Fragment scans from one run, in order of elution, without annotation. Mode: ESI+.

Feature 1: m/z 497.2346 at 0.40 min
Ion m/z;RA
136.9391;65
202.9680;1
218.9417;42
219.9449;1
234.9160;31
235.9192;1
300.9452;18
315.9069;1
316.9192;57
317.9242;2
332.8931;11
398.9217;18
399.9267;1
414.8984;4
497.2348;100

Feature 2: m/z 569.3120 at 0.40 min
Ion m/z;RA
112.8973;11
136.9381;26
210.0060;10
218.9421;19
224.9837;10
234.9197;10
291.0396;10
292.8764;13
294.8728;13
306.0578;9
307.0129;100
308.0162;8
316.9198;11
373.9830;7
389.0143;30
389.0704;10
470.7641;12
470.8912;8
471.0207;47
471.9583;7
486.9948;8
569.3133;71

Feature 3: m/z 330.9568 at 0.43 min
Ion m/z;RA
124.0073;2
126.0225;2
128.0013;2
136.9397;8
150.9750;9
163.0517;2
166.9498;100
179.0487;3
181.0640;6
195.0417;2
207.0425;7
225.0538;18
243.0633;7
248.9554;4
249.0281;3
249.0572;2
251.0343;8
269.0436;19
287.0539;30
295.2258;2
305.0634;3
330.9555;20

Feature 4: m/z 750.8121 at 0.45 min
Ion m/z;RA
112.8956;14
136.9394;16
218.9415;18
234.9154;16
276.9000;12
292.8741;100
300.9445;12
308.8472;15
316.9196;33
332.8939;12
456.8787;21
472.8550;57
488.8243;14
496.8997;12
554.8568;47
570.8308;60
578.8981;10
586.8030;11
594.8755;10
652.8327;52
653.0048;13
750.8112;87

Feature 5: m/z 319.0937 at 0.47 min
Ion m/z;RA
94.9295;8
122.9265;1
136.9396;39
138.9370;60
138.9945;4
160.8991;4
176.8730;3
176.9313;4
218.9419;14
220.9017;2
220.9406;32
220.9991;3
221.0324;1
233.0370;8
234.9186;2
236.9140;16
237.0885;2
274.9079;8
279.0385;1
301.1828;1
301.2122;1
319.0947;100

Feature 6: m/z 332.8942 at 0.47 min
Ion m/z;RA
136.9393;100
176.8752;1
234.1747;1
234.1827;1
234.9168;72
251.0413;1
251.1002;2
332.8939;11

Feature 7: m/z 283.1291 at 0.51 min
Ion m/z;RA
102.9693;4
107.0843;3
108.0885;3
114.9609;14
119.0480;33
135.0803;12
139.0435;2
162.9850;4
163.0726;4
171.0223;6
180.9811;3
181.0829;25
223.0948;19
223.1429;10
227.0877;5
233.1582;5
241.0979;3
251.1629;3
265.1020;3
265.1777;6
266.1992;3
283.1275;100

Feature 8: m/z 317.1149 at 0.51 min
Ion m/z;RA
85.0288;2
136.9391;88
159.0815;2
160.8995;1
196.9508;5
218.2458;2
218.9419;30
234.9155;13
235.0270;2
235.0487;2
235.9216;2
256.9656;3
257.0574;1
257.1372;2
258.1779;1
273.0761;1
299.1376;3
300.1219;1
300.1781;1
300.1866;2
300.2857;1
317.1143;100

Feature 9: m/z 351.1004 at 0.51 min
Ion m/z;RA
104.9923;8
112.8955;1
131.0847;2
136.9361;2
144.9254;1
147.0444;2
186.9951;7
219.1740;1
268.9974;12
269.0320;2
269.0758;8
269.1096;6
269.1397;6
291.0414;5
291.1293;2
291.1931;1
297.1793;3
333.1700;2
334.1664;1
351.0976;100

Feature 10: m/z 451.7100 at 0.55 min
Ion m/z;RA
109.1021;8
121.0617;8
136.0867;17
332.1369;44
392.0032;21
395.1067;14
398.3183;22
405.3769;7
415.3040;51
416.2263;7
416.3137;28
416.3315;15
417.2953;52
433.3273;100
434.1576;53
434.3315;43
435.1654;15
435.3007;28

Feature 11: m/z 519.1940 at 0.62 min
Ion m/z;RA
437.1928;100
453.1655;1
459.1757;3
519.1937;12

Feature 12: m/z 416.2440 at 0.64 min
Ion m/z;RA
91.0540;2
107.0847;1
115.0537;1
117.0687;2
118.0722;1
119.0846;100
120.0881;65
133.0635;2
134.0671;1
135.0792;5
136.0827;3
282.1410;1
296.1210;1
398.2051;1

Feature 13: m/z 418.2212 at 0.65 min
Ion m/z;RA
91.0532;5
92.0577;2
105.0672;1
115.0526;1
116.0589;2
117.0682;4
118.0727;2
119.0843;100
120.0875;92
121.0908;23
122.0952;4
133.0628;2
134.0653;2
135.0785;6
136.0823;5
267.1208;1
283.1441;3
284.1434;1
298.1275;4
398.1997;2
400.2113;2
418.2198;77

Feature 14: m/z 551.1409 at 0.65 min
Ion m/z;RA
136.9399;1
137.0693;1
222.9644;1
393.1418;4
431.2448;5
437.1843;1
438.1869;1
453.1668;100
469.1584;2
491.1269;4
491.1515;4
491.2688;3
551.1352;52

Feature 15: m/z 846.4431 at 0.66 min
Ion m/z;RA
119.0848;14
135.0794;4
281.1375;8
295.1172;2
397.2006;2
415.2115;100
432.2380;44
846.4447;18

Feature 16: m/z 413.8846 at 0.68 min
Ion m/z;RA
88.1137;2
91.0550;4
100.1122;8
111.0443;5
119.0844;100
120.0876;6
121.0266;3
133.0654;15
133.1008;2
134.0670;6
135.0775;6
136.0797;3
149.0195;11
263.1242;4
264.1313;4
267.1240;8
271.1554;4
285.1329;6
341.1917;6
354.0304;9
397.2025;12
397.2942;6

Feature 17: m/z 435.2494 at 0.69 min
Ion m/z;RA
69.0338;2
107.0856;3
108.0878;2
119.0843;35
120.0877;34
121.0911;10
122.0944;2
129.0529;2
135.0792;12
136.0820;13
137.0844;5
138.0877;3
165.0279;2
183.0394;3
229.0000;6
282.1396;3
283.1428;6
284.1440;5
297.1206;2
417.2154;3
418.2180;100
435.2449;16

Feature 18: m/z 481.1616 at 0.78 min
Ion m/z;RA
153.0723;4
193.0808;1
243.1198;1
283.1751;1
287.1446;7
339.2507;4
409.3094;2
410.3141;1
421.2183;49
421.3361;2
427.3176;1
428.3232;4
439.1949;1
439.2283;5
445.3318;1
446.3323;6
463.1910;3
463.3432;2
463.3722;2
464.1733;3
464.3449;3
481.1616;100

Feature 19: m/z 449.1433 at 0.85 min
Ion m/z;RA
83.0487;2
141.0693;2
147.1154;2
151.0129;3
161.1354;3
163.0145;3
165.0289;2
260.9940;3
287.2351;1
299.1297;5
337.0234;43
389.3409;10
393.0849;100
395.3263;3
403.3632;8
405.3293;2
413.3377;12
413.3586;2
431.3102;6
431.3504;23
432.2375;2
449.1483;65

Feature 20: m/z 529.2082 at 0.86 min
Ion m/z;RA
409.1741;21
457.1872;1
469.1876;1
473.1461;100
511.1929;2
529.2083;68

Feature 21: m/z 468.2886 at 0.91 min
Ion m/z;RA
86.0984;3
100.1115;11
124.9971;4
175.0141;5
184.0716;84
239.1479;8
331.1289;21
339.0370;3
377.0907;10
387.1932;8
395.1000;33
397.3148;4
404.3630;3
405.3379;3
415.3214;4
427.1397;5
432.3548;5
433.1522;7
450.2943;6
450.3632;4
451.1633;100
451.3591;9

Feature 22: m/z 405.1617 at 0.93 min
Ion m/z;RA
55.0543;2
129.0704;2
133.0641;5
175.0147;18
227.0448;2
231.0785;3
291.2302;3
293.0333;24
323.2209;3
331.1255;1
332.1445;2
337.1757;3
345.2404;4
349.0963;100
360.9567;2
379.2537;1
387.3223;2
388.1912;11
388.2170;2
388.2693;2
388.2971;1
405.1586;82

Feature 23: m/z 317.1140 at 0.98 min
Ion m/z;RA
55.0563;2
57.0727;3
71.0875;2
95.0857;3
98.9754;3
121.1017;2
136.9389;2
162.1332;3
246.2277;10
254.2545;2
256.9637;14
257.0064;2
263.2390;3
264.2415;11
268.1991;4
271.2474;2
274.9756;3
281.2445;2
282.2508;56
299.2570;3
300.2608;61
317.1143;100

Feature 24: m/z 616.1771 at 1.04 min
Ion m/z;RA
89.0602;4
133.0853;3
177.1100;2
184.0714;1
185.1889;1
229.2155;1
273.2417;1
309.1908;1
317.1767;2
327.1967;1
415.2609;2
459.2810;8
479.2589;1
498.1445;1
498.1602;1
500.2477;1
556.1920;2
556.2697;2
557.1624;8
599.4333;9
616.1759;100

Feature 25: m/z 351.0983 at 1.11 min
Ion m/z;RA
119.0855;1
133.0635;1
193.0632;4
202.0758;1
214.0404;2
231.1774;2
233.0601;2
249.0880;2
259.0746;3
268.9976;2
269.2130;3
277.0833;7
315.2312;5
319.2235;13
333.2803;2
351.0972;100

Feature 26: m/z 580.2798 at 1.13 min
Ion m/z;RA
104.1081;5
133.0631;2
166.1370;1
301.1397;10
302.1451;12
313.2186;1
446.1488;1
447.3614;2
509.3925;2
521.2038;23
527.4183;3
539.1914;2
580.2783;100

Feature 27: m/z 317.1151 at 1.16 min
Ion m/z;RA
56.0541;1
57.0720;3
58.0684;1
84.0886;1
86.0986;1
91.0534;1
110.1048;1
139.1482;1
161.1345;2
180.1417;2
196.9474;4
236.2462;2
246.2276;3
254.2531;3
256.9624;5
264.2383;5
274.9743;5
281.2494;2
281.2628;2
282.2507;13
300.2613;12
317.1138;100

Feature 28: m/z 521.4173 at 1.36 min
Ion m/z;RA
60.0822;1
86.0969;4
87.1000;1
104.1070;24
105.1102;6
124.9990;7
166.0621;2
184.0727;100
185.0754;31
258.1089;2
259.1128;1
338.2769;4
444.2588;2
503.3330;45
519.6702;4

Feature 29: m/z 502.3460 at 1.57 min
Ion m/z;RA
86.0982;2
104.1058;5
124.9984;6
131.0086;1
133.0853;1
161.0179;2
166.0604;3
184.0712;18
291.2318;1
313.2718;8
319.2815;2
359.2045;2
361.2740;1
399.2480;5
443.2736;39
461.2910;1
478.3294;1
485.2870;1
485.3482;6
496.3376;1
500.7279;1
502.3460;100

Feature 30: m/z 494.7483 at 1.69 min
Ion m/z;RA
88.1127;46
124.9992;21
133.0831;9
184.0720;89
228.9970;38
378.3527;30
431.1810;48
432.1855;16
435.1665;20
435.1848;8
449.1966;32
464.2634;25
473.2696;17
473.3382;79
477.3079;25
477.3931;100
477.4058;12

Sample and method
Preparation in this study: Serum lipid extraction.
This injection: run type: pooled QC; method: LC-QTOF positive mode
Project: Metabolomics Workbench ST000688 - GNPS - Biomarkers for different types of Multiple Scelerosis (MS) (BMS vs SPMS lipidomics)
